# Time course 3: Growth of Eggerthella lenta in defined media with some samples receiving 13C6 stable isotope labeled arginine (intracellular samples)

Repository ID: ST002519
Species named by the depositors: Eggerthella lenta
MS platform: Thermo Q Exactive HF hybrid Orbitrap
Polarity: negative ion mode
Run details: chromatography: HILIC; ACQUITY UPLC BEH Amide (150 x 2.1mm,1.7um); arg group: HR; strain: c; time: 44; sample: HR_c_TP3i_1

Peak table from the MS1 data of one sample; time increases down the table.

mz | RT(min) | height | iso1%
225.8976 | 1.56 | 4.0e4 | -
187.0250 | 1.56 | 3.5e4 | -
229.8744 | 1.56 | 2.6e4 | -
311.9590 | 1.56 | 2.1e4 | -
215.0015 | 1.56 | 2.0e4 | -
162.9401 | 1.56 | 1.4e4 | -
100.9610 | 1.58 | 2.1e4 | -
338.9774 | 1.58 | 1.4e4 | -
175.0977 | 1.59 | 2.3e4 | -
155.8971 | 1.59 | 1.9e4 | -
91.0086 | 1.59 | 1.7e4 | -
99.0452 | 1.59 | 1.6e4 | -
387.8430 | 1.59 | 1.6e4 | -
251.0412 | 1.59 | 1.3e4 | -
249.1095 | 1.60 | 3.5e4 | -
201.0771 | 1.60 | 2.7e4 | -
349.0345 | 1.60 | 1.6e4 | -
203.1290 | 1.60 | 1.4e4 | -
115.0765 | 1.61 | 1.9e5 | -
160.8421 | 1.61 | 1.8e5 | -
332.0443 | 1.61 | 5.5e4 | -
181.9919 | 1.61 | 5.1e4 | -
286.0386 | 1.61 | 3.9e4 | -
84.0092 | 1.61 | 1.8e4 | -
84.9513 | 1.63 | 1.9e5 | -
162.8392 | 1.63 | 1.8e5 | -
275.8800 | 1.63 | 3.0e4 | -
172.8679 | 1.63 | 2.9e4 | -
100.9535 | 1.63 | 2.8e4 | -
326.0369 | 1.63 | 2.1e4 | -
190.9481 | 1.63 | 1.6e4 | -
498.7848 | 1.63 | 1.5e4 | -
365.8496 | 1.63 | 1.4e4 | -
192.9109 | 1.63 | 1.3e4 | -
143.8652 | 1.64 | 7.3e4 | -
307.8562 | 1.64 | 5.1e4 | -
348.8596 | 1.64 | 3.4e4 | -
123.9020 | 1.64 | 3.0e4 | -
182.8967 | 1.64 | 3.0e4 | -
169.9289 | 1.64 | 2.1e4 | -
337.8616 | 1.64 | 1.7e4 | -
115.0765 | 1.65 | 1.8e5 | -
197.8899 | 1.65 | 1.7e5 | -
139.0071 | 1.65 | 6.3e4 | -
167.9318 | 1.65 | 5.7e4 | -
199.8869 | 1.65 | 5.6e4 | -
98.9069 | 1.65 | 3.6e4 | -
202.9291 | 1.65 | 3.2e4 | -
379.8660 | 1.65 | 1.5e4 | -
309.8582 | 1.65 | 1.4e4 | -
118.0510 | 1.66 | 1.3e5 | -
191.8552 | 1.66 | 1.2e5 | -
265.8511 | 1.66 | 5.0e4 | -
132.0747 | 1.66 | 3.9e4 | -
285.9088 | 1.66 | 3.7e4 | -
353.8493 | 1.66 | 3.6e4 | -
145.0507 | 1.66 | 3.6e4 | -
229.1084 | 1.66 | 3.4e4 | -
340.8363 | 1.66 | 3.4e4 | -
85.0296 | 1.66 | 3.4e4 | -
231.9955 | 1.66 | 3.3e4 | -
190.8886 | 1.66 | 2.9e4 | -
190.9184 | 1.66 | 2.4e4 | -
241.1448 | 1.66 | 1.7e4 | -
335.8623 | 1.66 | 1.7e4 | -
146.9319 | 1.66 | 1.5e4 | -
184.8899 | 1.66 | 1.4e4 | -
71.0139 | 1.67 | 4.1e4 | -
230.9964 | 1.67 | 2.2e4 | -
214.8207 | 1.67 | 2.2e4 | -
340.8551 | 1.67 | 1.9e4 | -
183.0334 | 1.67 | 1.7e4 | -
482.7902 | 1.67 | 1.6e4 | -
184.0616 | 1.69 | 6.6e4 | -
189.1134 | 1.70 | 7.2e4 | -
198.1138 | 1.70 | 3.0e4 | -
91.0072 | 1.70 | 1.8e4 | -
197.0491 | 1.71 | 4.5e4 | -
90.9886 | 1.71 | 4.2e4 | -
190.8824 | 1.71 | 3.3e4 | -
112.9646 | 1.71 | 3.1e4 | -
258.9912 | 1.71 | 2.9e4 | -
146.9074 | 1.71 | 2.9e4 | -
113.0088 | 1.71 | 2.7e4 | -
305.9475 | 1.71 | 2.5e4 | -
181.0178 | 1.71 | 2.4e4 | -
259.1553 | 1.71 | 2.2e4 | -
100.9461 | 1.71 | 2.2e4 | -
187.0614 | 1.71 | 1.9e4 | -
189.9404 | 1.71 | 1.6e4 | -
254.9156 | 1.71 | 1.4e4 | -
264.9443 | 1.72 | 4.1e4 | -
191.9285 | 1.72 | 4.0e4 | -
146.9415 | 1.72 | 2.7e4 | -
190.8587 | 1.72 | 2.1e4 | -
91.0004 | 1.72 | 2.0e4 | -
255.0910 | 1.73 | 1.8e4 | -
231.9453 | 1.73 | 1.5e4 | -
130.0510 | 1.74 | 1.1e5 | -
185.8658 | 1.74 | 8.1e4 | -
171.0663 | 1.74 | 3.7e4 | -
215.0927 | 1.74 | 2.2e4 | -
277.8769 | 1.74 | 1.4e4 | -
153.9000 | 1.76 | 4.4e4 | -
326.8303 | 1.76 | 2.2e4 | -
484.7911 | 1.76 | 2.0e4 | -
66.0098 | 1.76 | 1.9e4 | -
145.9309 | 1.76 | 1.8e4 | -
214.8681 | 1.76 | 1.7e4 | -
297.8274 | 1.76 | 1.6e4 | -
139.8728 | 1.76 | 1.4e4 | -
144.0455 | 1.77 | 1.5e5 | -
138.0328 | 1.77 | 5.8e4 | -
91.0194 | 1.77 | 5.4e4 | -
200.0314 | 1.77 | 5.4e4 | -
234.9343 | 1.77 | 4.0e4 | -
251.0288 | 1.77 | 2.7e4 | -
124.9914 | 1.77 | 2.5e4 | -
403.8318 | 1.77 | 1.9e4 | -
376.8128 | 1.77 | 1.7e4 | -
335.8915 | 1.78 | 2.5e4 | -
351.8678 | 1.78 | 2.5e4 | -
231.8707 | 1.78 | 2.3e4 | -
207.0665 | 1.78 | 1.7e4 | -
188.8878 | 1.78 | 1.5e4 | -
241.9681 | 1.78 | 1.3e4 | -
173.0820 | 1.79 | 2.0e5 | 10
180.8997 | 1.79 | 9.1e4 | -
386.8416 | 1.79 | 8.0e4 | -
170.8710 | 1.79 | 4.0e4 | -
185.0279 | 1.79 | 2.8e4 | -
202.9652 | 1.79 | 2.5e4 | -
124.9550 | 1.79 | 1.9e4 | -
145.8623 | 1.79 | 1.7e4 | -
187.9081 | 1.79 | 1.6e4 | -
103.0402 | 1.80 | 1.9e5 | -
246.1138 | 1.80 | 4.4e4 | -
190.9207 | 1.80 | 1.9e4 | -
164.0354 | 1.82 | 2.4e4 | -
129.0106 | 1.83 | 1.5e4 | -
190.9384 | 1.84 | 2.0e4 | -
209.0457 | 1.84 | 1.4e4 | -
187.8155 | 1.84 | 1.3e4 | -
199.0072 | 1.85 | 3.9e4 | -
175.0976 | 1.85 | 1.9e4 | -
126.8810 | 1.87 | 2.7e4 | -
179.0351 | 1.87 | 1.4e4 | -
165.0558 | 1.88 | 1.1e5 | 14
167.9796 | 1.88 | 2.7e4 | -
388.8420 | 1.88 | 2.5e4 | -
207.0124 | 1.88 | 2.0e4 | -
185.0821 | 1.89 | 4.0e4 | -
258.1712 | 1.89 | 3.1e4 | -
364.8743 | 1.89 | 1.8e4 | -
135.0107 | 1.90 | 3.1e4 | -
146.9423 | 1.90 | 2.4e4 | -
214.9358 | 1.90 | 1.9e4 | -
110.9757 | 1.91 | 1.1e5 | -
212.1295 | 1.91 | 2.3e4 | -
356.8291 | 1.91 | 2.2e4 | -
187.8130 | 1.91 | 1.4e4 | -
122.0248 | 1.91 | 1.4e4 | -
185.0932 | 1.91 | 1.3e4 | -
141.8681 | 1.93 | 1.1e5 | -
211.0284 | 1.93 | 5.0e4 | -
390.0684 | 1.93 | 4.6e4 | -
267.8482 | 1.93 | 3.7e4 | -
190.9188 | 1.93 | 2.1e4 | -
187.9101 | 1.93 | 1.5e4 | -
118.9269 | 1.93 | 1.4e4 | -
85.9997 | 1.94 | 9.2e4 | -
140.9861 | 1.94 | 6.0e4 | -
190.9248 | 1.94 | 5.6e4 | -
90.9875 | 1.94 | 5.1e4 | -
187.8575 | 1.94 | 1.9e4 | -
91.0078 | 1.94 | 1.9e4 | -
312.1255 | 1.94 | 1.7e4 | -
263.8896 | 1.95 | 2.0e4 | -
354.0319 | 1.95 | 1.4e4 | -
217.1081 | 1.96 | 4.6e4 | -
315.8336 | 1.96 | 3.7e4 | -
325.8626 | 1.96 | 2.1e4 | -
407.0586 | 1.98 | 1.4e4 | -
91.0003 | 1.99 | 1.8e4 | -
103.9202 | 2.00 | 6.7e4 | -
112.9716 | 2.00 | 1.6e4 | -
366.8576 | 2.01 | 9.9e4 | -
91.0199 | 2.01 | 5.2e4 | -
201.0769 | 2.01 | 4.2e4 | -
190.9788 | 2.01 | 3.3e4 | -
187.0613 | 2.01 | 2.5e4 | -
231.1247 | 2.01 | 2.5e4 | -
91.0083 | 2.01 | 1.9e4 | -
150.9163 | 2.01 | 1.7e4 | -
261.9659 | 2.01 | 1.6e4 | -
314.8173 | 2.01 | 1.4e4 | -
214.8249 | 2.03 | 4.9e4 | -
126.0309 | 2.03 | 1.4e4 | -
241.9106 | 2.05 | 1.4e5 | -
228.9045 | 2.05 | 6.4e4 | -
90.9879 | 2.05 | 5.0e4 | -
62.9853 | 2.05 | 3.7e4 | -
211.9215 | 2.05 | 2.0e4 | -
165.9293 | 2.05 | 1.9e4 | -
364.8621 | 2.05 | 1.3e4 | -
292.8964 | 2.06 | 2.1e5 | -
230.1220 | 2.06 | 8.4e4 | -
282.8413 | 2.06 | 5.0e4 | -
204.9321 | 2.06 | 4.8e4 | -
231.9430 | 2.06 | 4.7e4 | -
251.8461 | 2.06 | 4.3e4 | -
188.8948 | 2.06 | 4.3e4 | -
166.8917 | 2.06 | 4.1e4 | -
286.8969 | 2.06 | 4.1e4 | -
311.8575 | 2.06 | 4.0e4 | -
284.8383 | 2.06 | 3.7e4 | -
205.9234 | 2.06 | 3.6e4 | -
104.9281 | 2.06 | 3.5e4 | -
385.8481 | 2.06 | 3.4e4 | -
232.8591 | 2.06 | 3.4e4 | -
211.9148 | 2.06 | 3.3e4 | -
246.8643 | 2.06 | 2.7e4 | -
355.8507 | 2.06 | 2.6e4 | -
124.9839 | 2.06 | 2.5e4 | -
235.9194 | 2.06 | 2.2e4 | -
424.0487 | 2.06 | 2.1e4 | -
250.9201 | 2.06 | 1.9e4 | -
165.9089 | 2.06 | 1.7e4 | -
358.8264 | 2.06 | 1.7e4 | -
220.9269 | 2.06 | 1.5e4 | -
149.9128 | 2.07 | 2.0e5 | -
100.9337 | 2.07 | 2.0e5 | -
244.8969 | 2.07 | 1.7e5 | -
170.8841 | 2.07 | 1.5e5 | -
383.8477 | 2.07 | 8.0e4 | -
249.8487 | 2.07 | 6.7e4 | -
162.9400 | 2.07 | 5.1e4 | -
124.8911 | 2.07 | 5.0e4 | -
60.9752 | 2.07 | 4.9e4 | -
273.8837 | 2.07 | 4.0e4 | -
212.0198 | 2.07 | 3.1e4 | -
245.8885 | 2.07 | 2.9e4 | -
163.9136 | 2.07 | 2.8e4 | -
382.8396 | 2.07 | 2.6e4 | -
333.8998 | 2.07 | 2.4e4 | -
89.9258 | 2.07 | 2.3e4 | -
216.8179 | 2.07 | 2.1e4 | -
101.9250 | 2.07 | 2.1e4 | -
147.9178 | 2.07 | 1.9e4 | -
145.0700 | 2.07 | 1.8e4 | -
184.9149 | 2.07 | 1.8e4 | -
288.9128 | 2.07 | 1.8e4 | -
120.8988 | 2.07 | 1.5e4 | -
193.9108 | 2.08 | 1.6e5 | -
163.9288 | 2.08 | 1.6e5 | -
226.9092 | 2.08 | 1.5e5 | -
61.9789 | 2.08 | 1.3e5 | -
336.8793 | 2.08 | 1.3e5 | -
165.0405 | 2.08 | 9.2e4 | -
180.0338 | 2.08 | 8.3e4 | -
63.9926 | 2.08 | 6.5e4 | -
249.9221 | 2.08 | 6.1e4 | -
265.9119 | 2.08 | 5.9e4 | -
209.9189 | 2.08 | 5.8e4 | -
370.8393 | 2.08 | 5.8e4 | -
101.0244 | 2.08 | 5.7e4 | -
186.9057 | 2.08 | 4.0e4 | -
182.9194 | 2.08 | 3.9e4 | -
161.8848 | 2.08 | 3.7e4 | -
183.8981 | 2.08 | 3.6e4 | -
303.8869 | 2.08 | 3.6e4 | -
315.9305 | 2.08 | 3.1e4 | -
61.9912 | 2.08 | 3.0e4 | -
212.1300 | 2.08 | 2.7e4 | -
221.8745 | 2.08 | 2.5e4 | -
223.9120 | 2.08 | 2.5e4 | -
61.4750 | 2.08 | 2.2e4 | -
61.4742 | 2.08 | 2.2e4 | -
343.8371 | 2.08 | 2.1e4 | -
206.9219 | 2.08 | 2.1e4 | -
134.8946 | 2.08 | 2.0e4 | -
278.8649 | 2.08 | 2.0e4 | -
216.9347 | 2.08 | 1.9e4 | -
285.9002 | 2.08 | 1.5e4 | -
188.9041 | 2.08 | 1.5e4 | -
122.8941 | 2.09 | 1.5e5 | -
309.8602 | 2.09 | 1.1e5 | -
180.9191 | 2.09 | 6.5e4 | -
161.9137 | 2.09 | 6.1e4 | -
341.8364 | 2.09 | 6.0e4 | -
276.8679 | 2.09 | 5.2e4 | -
269.9068 | 2.09 | 5.1e4 | -
224.8271 | 2.09 | 4.5e4 | -
316.9094 | 2.09 | 4.0e4 | -
60.9762 | 2.09 | 4.0e4 | -
119.0350 | 2.09 | 3.7e4 | -
214.9350 | 2.09 | 3.6e4 | -
259.8777 | 2.09 | 3.5e4 | -
319.8890 | 2.09 | 3.4e4 | -
379.8658 | 2.09 | 3.3e4 | -
237.8863 | 2.09 | 3.0e4 | -
294.8967 | 2.09 | 2.9e4 | -
246.9277 | 2.09 | 2.6e4 | -
212.0172 | 2.09 | 2.5e4 | -
194.9058 | 2.09 | 2.5e4 | -
131.0542 | 2.09 | 2.1e4 | -
239.8361 | 2.09 | 2.0e4 | -
161.9336 | 2.09 | 1.8e4 | -
141.0016 | 2.09 | 1.8e4 | -
245.9631 | 2.09 | 1.7e4 | -
365.8496 | 2.09 | 1.7e4 | -
368.8578 | 2.11 | 3.7e4 | -
214.8681 | 2.11 | 3.5e4 | -
372.8397 | 2.11 | 2.6e4 | -
224.9154 | 2.11 | 1.9e4 | -
219.9301 | 2.11 | 1.8e4 | -
234.8563 | 2.11 | 1.8e4 | -
214.8647 | 2.11 | 1.6e4 | -
252.9163 | 2.12 | 8.4e4 | -
324.8462 | 2.12 | 4.3e4 | -
222.9136 | 2.12 | 3.7e4 | -
222.8301 | 2.12 | 3.4e4 | -
185.8960 | 2.12 | 2.0e4 | -
290.9011 | 2.12 | 1.6e4 | -
292.8700 | 2.12 | 1.6e4 | -
95.0252 | 2.12 | 1.4e4 | -
302.8988 | 2.12 | 1.4e4 | -
98.9393 | 2.12 | 1.3e4 | -
213.8835 | 2.13 | 5.4e4 | -
218.8763 | 2.13 | 3.2e4 | -
498.7846 | 2.13 | 2.0e4 | -
122.0248 | 2.13 | 1.9e4 | -
218.8816 | 2.13 | 1.5e4 | -
186.8977 | 2.14 | 1.2e5 | -
178.9160 | 2.14 | 2.1e4 | -
102.9335 | 2.14 | 1.7e4 | -
146.9729 | 2.15 | 1.7e4 | -
364.8623 | 2.15 | 1.6e4 | -
193.9323 | 2.15 | 1.3e4 | -
111.0200 | 2.16 | 1.1e5 | -
146.9714 | 2.16 | 2.4e4 | -
190.9387 | 2.16 | 1.8e4 | -
174.9562 | 2.16 | 1.4e4 | -
187.9100 | 2.16 | 1.3e4 | -
391.8720 | 2.16 | 1.3e4 | -
263.9197 | 2.18 | 2.6e4 | -
146.9072 | 2.18 | 2.1e4 | -
216.8197 | 2.18 | 1.4e4 | -
89.0245 | 2.19 | 2.1e5 | 5
146.9414 | 2.19 | 2.9e4 | -
191.0006 | 2.19 | 2.0e4 | -
187.8148 | 2.19 | 1.5e4 | -
214.8196 | 2.20 | 2.3e4 | -
190.9202 | 2.20 | 1.6e4 | -
255.9899 | 2.20 | 1.4e4 | -
326.0369 | 2.21 | 1.9e4 | -
188.9493 | 2.22 | 5.2e4 | -
171.9470 | 2.22 | 2.6e4 | -
113.0086 | 2.22 | 2.4e4 | -
216.1064 | 2.22 | 1.9e4 | -
367.8583 | 2.22 | 1.9e4 | -
147.0300 | 2.22 | 1.8e4 | -
190.9778 | 2.23 | 3.1e4 | -
157.0506 | 2.23 | 1.8e4 | -
192.9109 | 2.23 | 1.4e4 | -
199.8868 | 2.25 | 5.2e4 | -
153.9000 | 2.25 | 3.7e4 | -
343.0219 | 2.25 | 3.4e4 | -
340.8363 | 2.25 | 3.0e4 | -
182.9887 | 2.25 | 1.9e4 | -
351.8679 | 2.25 | 1.6e4 | -
340.8548 | 2.25 | 1.4e4 | -
165.0226 | 2.26 | 3.7e4 | -
275.9061 | 2.26 | 3.4e4 | -
126.0309 | 2.26 | 1.7e4 | -
348.8595 | 2.27 | 2.2e4 | -
199.0283 | 2.27 | 1.3e4 | -
212.0158 | 2.30 | 1.7e4 | -
242.1764 | 2.30 | 1.5e4 | -
159.0664 | 2.30 | 1.4e4 | -
388.8420 | 2.31 | 2.2e4 | -
231.8646 | 2.31 | 1.8e4 | -
187.8123 | 2.31 | 1.6e4 | -
482.7900 | 2.31 | 1.4e4 | -
350.8681 | 2.31 | 1.3e4 | -
100.9337 | 2.32 | 1.6e5 | -
255.8223 | 2.32 | 1.1e5 | -
112.0169 | 2.32 | 5.1e4 | -
219.8455 | 2.32 | 3.9e4 | -
182.8966 | 2.32 | 3.2e4 | -
190.9752 | 2.32 | 2.6e4 | -
208.9186 | 2.32 | 2.6e4 | -
190.9180 | 2.32 | 1.7e4 | -
334.8638 | 2.32 | 1.7e4 | -
408.8237 | 2.32 | 1.6e4 | -
187.8887 | 2.32 | 1.4e4 | -
180.8997 | 2.33 | 1.1e5 | -
130.0510 | 2.33 | 9.9e4 | -
297.9536 | 2.33 | 6.7e4 | -
121.0295 | 2.33 | 6.0e4 | -
